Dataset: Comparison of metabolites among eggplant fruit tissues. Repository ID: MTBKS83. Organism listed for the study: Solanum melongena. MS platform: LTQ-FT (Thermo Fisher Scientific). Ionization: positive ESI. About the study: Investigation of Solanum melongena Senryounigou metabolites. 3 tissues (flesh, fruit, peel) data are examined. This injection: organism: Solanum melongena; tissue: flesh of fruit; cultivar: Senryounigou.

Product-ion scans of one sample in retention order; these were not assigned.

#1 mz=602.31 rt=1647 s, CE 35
455.29|100
456.30|24
352.34|5
370.23|4

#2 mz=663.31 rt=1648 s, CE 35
471.21|100
453.23|86
645.14|82
281.24|80
627.23|60
435.27|46
473.07|28
298.90|14
211.06|13
417.30|11
628.33|10
269.13|8
411.29|8
427.26|7
395.34|7
409.37|7
465.36|6
636.95|5
553.99|5
265.33|5
241.09|5
271.05|4

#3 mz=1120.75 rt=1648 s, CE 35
1102.56|100
666.38|49
1044.57|42
665.55|40
1084.75|29
893.42|28
1101.68|21
1043.95|18
1045.64|17
892.47|13
667.42|10
1084.07|9
647.72|7
486.25|5
746.52|5
1085.75|4
859.84|4
911.29|4
859.14|4
339.57|4
835.46|4
844.86|4

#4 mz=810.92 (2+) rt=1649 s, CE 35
736.67|100
680.10|61
737.60|19
666.12|19
1164.57|18
787.96|13
723.06|13
1165.56|11
788.60|11
681.06|11
1221.54|10
722.36|9
793.30|9
1222.62|7
1065.55|7
1066.56|6
727.74|5
994.45|5
1166.61|5
794.28|4
1223.61|4
308.34|3

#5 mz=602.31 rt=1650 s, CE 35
455.36|100
456.35|20
352.29|4
370.28|3

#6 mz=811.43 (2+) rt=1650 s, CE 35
736.67|100
680.08|53
788.07|22
737.47|18
666.14|17
1164.62|17
722.65|15
1165.56|13
680.92|11
793.67|9
1221.68|8
738.13|7
1065.53|6
1222.70|5
727.78|5
789.03|5
1066.64|4
667.09|4
681.71|4
723.59|4
1166.65|4
994.51|4

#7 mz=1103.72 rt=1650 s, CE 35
665.30|100
666.29|35
1043.42|32
647.39|23
1044.51|19
1083.69|18
892.40|16
486.37|14
485.39|12
1084.67|11
607.46|10
648.32|10
667.43|9
1085.63|7
339.27|6
1045.41|6
745.42|6
504.31|5
834.43|5
859.37|5
608.31|5
536.29|5

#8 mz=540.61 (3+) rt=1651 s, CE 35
736.38|100
737.06|100
509.79|11
491.26|8
491.87|8
680.26|7
525.56|6
481.99|5
583.02|5
497.90|5
526.51|4
738.12|4
482.86|4
456.17|3
475.14|3
454.09|3

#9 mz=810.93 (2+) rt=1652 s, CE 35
736.63|100
680.06|62
737.59|22
1164.62|21
722.69|17
680.98|14
1165.58|14
665.87|14
787.98|12
1221.62|10
788.59|10
666.58|10
1065.54|10
793.61|9
727.70|8
1222.65|7
1066.57|7
1166.49|4
792.80|4
723.66|4
994.41|4

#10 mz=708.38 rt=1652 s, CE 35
439.32|100
655.23|84
493.43|81
475.42|75
511.39|46
637.24|23
283.33|20
285.34|20
267.16|18
619.34|17
638.44|16
421.49|15
321.42|14
210.99|12
383.14|10
476.31|10
583.29|10
644.19|10
440.36|9
491.32|9
458.86|8
427.40|8

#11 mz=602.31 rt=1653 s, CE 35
455.32|100
456.34|25
352.41|5
584.35|3

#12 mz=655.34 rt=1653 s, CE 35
637.18|100
493.40|47
619.34|40
638.37|26
475.20|25
609.59|16
439.40|15
457.52|15
476.46|14
614.09|12
608.40|10
483.56|9
375.29|9
410.41|9
442.52|9
583.69|8
474.02|8
611.47|8
639.71|8
419.57|8
573.14|7
463.29|7

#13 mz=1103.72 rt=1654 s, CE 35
665.32|100
666.34|32
1043.43|32
1083.65|19
647.38|18
1044.63|17
1084.61|13
486.42|12
485.34|12
892.51|11
607.36|10
667.33|8
648.46|8
1045.56|6
893.44|6
891.76|6
608.43|6
504.31|6
745.50|6
514.35|6
632.40|5
746.47|5

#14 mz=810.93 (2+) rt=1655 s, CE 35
736.36|100
737.00|80
679.79|61
680.59|60
666.13|34
1164.61|32
737.68|23
722.63|23
1165.59|20
787.96|19
1221.58|15
793.71|13
1065.59|12
1066.51|10
1222.62|9
792.84|9
788.72|8
994.61|7
727.68|7
723.47|7
681.52|6
1166.61|6

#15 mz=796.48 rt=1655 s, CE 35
471.33|100
764.46|83
472.32|67
765.50|35
778.64|18
470.46|17
454.47|16
763.85|16
779.62|16
455.44|12
746.58|12
473.23|9
777.57|8
326.21|8
747.64|7
453.36|7
776.59|6
762.45|6
766.57|5
398.34|5
780.56|5
443.22|4

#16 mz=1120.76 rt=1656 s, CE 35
1102.65|100
665.43|35
666.49|31
1044.48|27
893.17|22
1101.47|21
1084.89|11
1084.29|8
860.46|8
1085.94|7
1043.77|7
504.48|6
1011.29|5
667.46|5
1015.74|4
647.38|4
570.49|3
598.14|3

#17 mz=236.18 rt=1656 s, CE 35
86.05|100
87.01|6

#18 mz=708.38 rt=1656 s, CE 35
439.41|100
655.16|85
637.48|69
511.43|53
493.51|40
284.52|31
283.35|28
689.74|28
492.90|20
459.31|19
475.66|18
657.96|17
601.36|17
427.21|17
440.41|16
597.70|16
619.51|16
457.48|14
669.46|14
338.25|14
421.48|13
229.29|13

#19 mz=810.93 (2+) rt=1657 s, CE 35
736.44|100
680.17|97
737.11|79
1164.58|34
788.18|31
722.63|21
1165.64|18
681.05|18
665.92|14
727.70|12
1065.48|11
666.66|11
1166.72|11
793.74|11
1221.62|11
738.11|10
792.82|7
728.50|6
994.55|6
723.54|6
1066.73|6
1222.70|5

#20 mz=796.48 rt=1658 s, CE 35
471.35|100
764.59|82
472.46|56
765.49|34
778.62|25
470.70|21
454.38|18
762.51|16
777.63|15
763.59|13
776.60|10
473.28|9
779.62|9
746.80|9
453.41|8
780.56|7
766.71|6
745.99|6
514.54|6
382.03|5
706.42|5
455.40|4

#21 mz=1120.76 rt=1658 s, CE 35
1102.47|100
666.43|48
1044.26|41
665.46|26
1101.44|26
893.21|22
1084.82|16
1084.21|9
471.48|8
1103.63|5
1085.67|5
648.21|5
835.36|5
971.41|3
1094.88|3
647.30|3
723.39|3
607.47|3

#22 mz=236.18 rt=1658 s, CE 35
86.04|100
87.08|6

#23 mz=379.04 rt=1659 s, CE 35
309.95|100
311.99|26
310.99|13

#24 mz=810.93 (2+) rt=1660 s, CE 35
736.66|100
680.09|59
1164.63|25
737.58|19
666.11|18
788.13|16
1221.59|12
722.54|11
1165.62|11
681.13|7
1065.51|7
727.80|6
1222.64|6
1066.45|6
793.73|5
1166.63|5
994.49|5
792.88|3
308.24|3
1223.87|3
439.13|3

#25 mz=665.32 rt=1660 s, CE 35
473.24|100
455.27|82
437.40|27
472.30|24
647.31|18
629.04|15
471.53|14
454.14|12
646.66|9
628.14|8
419.21|7
645.97|6
257.32|5
420.36|5
453.29|5
436.62|5
648.24|5
409.17|4
329.19|3

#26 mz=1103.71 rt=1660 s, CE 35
665.29|100
666.30|36
1043.51|31
647.39|20
1083.67|18
1044.48|18
892.36|16
1084.62|15
485.34|12
486.30|11
607.35|9
339.23|7
667.45|7
745.43|5
648.39|5
1045.55|5
893.44|5
632.48|4
1085.55|4
834.35|4
746.42|4
487.34|4

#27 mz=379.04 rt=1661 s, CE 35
310.05|100
312.02|28
311.06|14

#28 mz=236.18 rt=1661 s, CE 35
86.04|100
87.11|7

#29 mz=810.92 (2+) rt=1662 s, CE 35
736.66|100
680.11|56
1164.62|21
737.60|21
666.11|20
788.13|16
722.72|14
681.15|14
1165.63|9
1221.64|9
1065.53|8
793.63|6
1222.60|6
727.75|5
994.60|5
723.60|4
792.78|4
1166.63|4
1066.59|4
308.26|3
789.11|3

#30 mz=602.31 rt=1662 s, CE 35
455.32|100
456.32|23
352.31|4
370.26|3

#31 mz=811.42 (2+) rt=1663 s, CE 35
680.08|100
736.47|99
737.09|80
1164.57|33
681.09|25
1165.60|18
787.94|18
722.45|17
666.59|15
723.06|14
738.06|14
788.61|13
665.84|13
1221.61|12
793.21|11
1066.49|11
1065.59|11
1222.65|9
994.46|7
728.19|7
1166.60|7
727.44|5

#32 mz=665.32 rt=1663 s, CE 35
473.15|100
455.22|42
437.29|9
257.22|7
647.31|6
646.52|5
629.28|3

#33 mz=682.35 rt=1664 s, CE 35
455.22|100
473.23|49
646.87|38
647.50|8
629.38|7
437.18|7
664.03|5
472.44|5
664.83|4
456.37|4

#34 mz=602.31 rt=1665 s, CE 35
455.30|100
456.33|21
352.38|4
370.35|3

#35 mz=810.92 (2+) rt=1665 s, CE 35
680.10|100
737.11|87
736.34|81
1164.55|33
1165.56|20
1221.52|19
681.02|18
666.61|16
787.91|16
665.91|15
788.57|14
1065.55|13
727.76|12
1066.45|11
722.47|11
723.24|9
1222.66|9
994.54|8
737.99|7
792.91|7
1166.56|6
793.52|6

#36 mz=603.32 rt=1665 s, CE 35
455.36|100
456.33|23
457.30|7
370.28|4
352.38|4

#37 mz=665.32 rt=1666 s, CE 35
473.14|100
455.24|44
437.38|10
629.38|6
646.74|5
257.28|3

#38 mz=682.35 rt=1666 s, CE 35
455.24|100
473.08|70
647.12|41
646.26|8
629.32|6
437.31|6
449.10|4
665.05|4

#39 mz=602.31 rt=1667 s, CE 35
455.36|100
456.33|21
352.29|4
370.23|4

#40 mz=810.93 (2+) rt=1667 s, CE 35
736.65|100
680.08|58
737.57|20
1164.61|17
666.05|14
680.95|12
722.42|11
788.12|10
1065.51|9
723.21|8
1165.56|8
1221.69|7
1222.55|6
727.72|6
793.65|6
789.17|6
1066.56|5
792.76|5
1166.55|4
994.49|3
308.29|3

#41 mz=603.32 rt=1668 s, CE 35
455.37|100
456.38|25
457.30|8
370.23|4
352.31|3

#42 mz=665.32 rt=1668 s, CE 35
473.22|100
455.26|48
647.21|8
437.38|7
257.25|7
646.27|5
629.28|4

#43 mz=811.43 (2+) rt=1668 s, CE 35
680.13|100
737.07|98
736.40|90
1164.61|30
788.25|28
666.12|27
722.64|25
1165.62|16
681.07|15
1221.62|13
1065.56|13
793.70|11
1222.65|9
994.53|8
738.02|8
1066.53|7
1166.67|6
727.71|6
794.68|6
671.37|5
723.49|5
667.08|5

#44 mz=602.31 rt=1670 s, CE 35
455.34|100
456.35|25
352.30|5
370.20|4

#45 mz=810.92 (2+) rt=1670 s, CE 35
736.62|100
680.07|57
1164.55|21
788.18|18
737.54|17
666.15|16
681.08|14
1165.66|12
723.16|10
1221.63|9
722.43|8
1065.56|8
728.15|6
1222.64|6
1066.57|5
794.19|5
1166.67|4
793.14|4
994.45|4
667.12|4
789.04|3

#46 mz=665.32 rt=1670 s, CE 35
473.18|100
455.40|33
454.79|11
647.19|8
437.38|8
629.38|5
257.20|4

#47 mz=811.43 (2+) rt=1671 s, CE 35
736.63|100
680.14|58
737.68|19
1164.61|18
722.63|16
666.09|16
788.65|13
1165.55|10
681.02|10
793.35|9
787.87|9
1065.52|9
1221.58|6
1222.60|6
666.99|5
1066.53|5
727.65|5
1166.68|4
723.57|4
681.84|4
994.58|4
308.31|3

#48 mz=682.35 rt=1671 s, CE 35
455.27|100
473.18|71
647.17|42
646.42|9
629.19|9
437.31|7
664.11|6
257.16|5
665.12|4

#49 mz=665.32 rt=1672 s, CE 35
473.11|100
455.35|34
437.35|10
454.56|7
629.37|6
647.34|5
257.25|5

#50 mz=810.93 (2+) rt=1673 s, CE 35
680.12|100
737.07|94
736.31|81
1164.58|31
666.09|30
788.13|27
722.60|24
1165.63|21
681.11|17
1221.59|13
1065.51|13
793.70|11
738.10|11
1222.62|9
727.67|9
789.13|8
1166.64|8
792.85|8
994.54|7
308.37|6
723.64|6
1066.57|5

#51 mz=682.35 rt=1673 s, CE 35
455.29|100
473.16|67
647.13|45
629.25|10
646.47|8
664.22|8
437.23|7
665.05|5
472.53|4
257.07|4
474.13|3
448.61|3

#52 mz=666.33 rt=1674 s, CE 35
473.15|100
455.22|32
474.22|23
456.32|11
647.12|7
437.31|6
257.16|5

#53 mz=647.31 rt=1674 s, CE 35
455.23|100
437.39|10
315.32|9
611.30|7
629.15|5
257.32|4

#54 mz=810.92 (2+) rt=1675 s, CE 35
680.13|100
737.08|87
736.36|83
666.18|31
722.63|29
1164.57|28
788.12|26
1165.59|20
681.09|17
793.28|14
1221.56|13
1065.54|11
1222.72|9
667.00|9
738.07|8
1166.71|7
789.16|7
723.60|7
994.47|6
727.71|6
1066.65|6
780.44|5

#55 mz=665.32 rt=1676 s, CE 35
473.17|100
455.42|32
437.35|12
647.09|10
454.80|9
257.16|6
646.10|4

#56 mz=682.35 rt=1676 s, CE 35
455.27|100
473.08|75
647.10|63
646.27|9
664.03|7
629.28|7
257.29|6
437.18|5
664.94|4

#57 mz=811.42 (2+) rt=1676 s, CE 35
736.65|100
679.85|39
680.54|31
737.60|21
788.10|17
1164.57|15
666.09|14
723.09|12
1165.58|12
722.45|9
793.28|9
1065.52|9
1221.55|8
681.54|8
1166.57|6
727.69|6
789.25|5
667.11|4
794.16|4
1222.57|4
308.18|4
1066.57|4

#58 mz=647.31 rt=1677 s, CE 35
455.26|100
437.27|16
611.24|11
315.25|8
629.32|6
257.33|5
628.55|4
456.14|3

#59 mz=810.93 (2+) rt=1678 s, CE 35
736.64|100
680.56|37
679.86|32
1164.57|22
737.60|20
666.18|20
722.66|17
788.14|13
793.56|10
1165.48|9
1065.51|9
1221.66|8
1222.62|6
789.11|6
1166.59|5
727.85|5
667.13|4
1066.70|4
681.54|4
994.44|4
723.51|3

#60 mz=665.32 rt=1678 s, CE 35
473.14|100
455.39|41
437.24|9
647.05|7
646.31|6
257.31|6
629.37|6
474.10|5

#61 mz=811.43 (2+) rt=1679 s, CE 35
736.66|100
680.10|59
737.58|22
788.16|19
1164.58|17
666.10|16
681.04|14
1165.57|12
722.42|11
723.12|9
1065.47|8
1221.63|8
727.73|7
793.22|6
789.15|6
1222.67|5
794.06|5
995.52|4
1166.63|4
666.99|4
1066.55|4
994.53|3

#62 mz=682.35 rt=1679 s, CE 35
455.26|100
473.19|92
647.19|48
646.31|23
665.04|9
629.20|8
437.42|7
664.10|6
474.33|4
456.21|3
449.15|3

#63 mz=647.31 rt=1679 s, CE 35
455.25|100
629.19|13
437.29|10
257.20|7
611.36|5
456.31|5
315.39|4
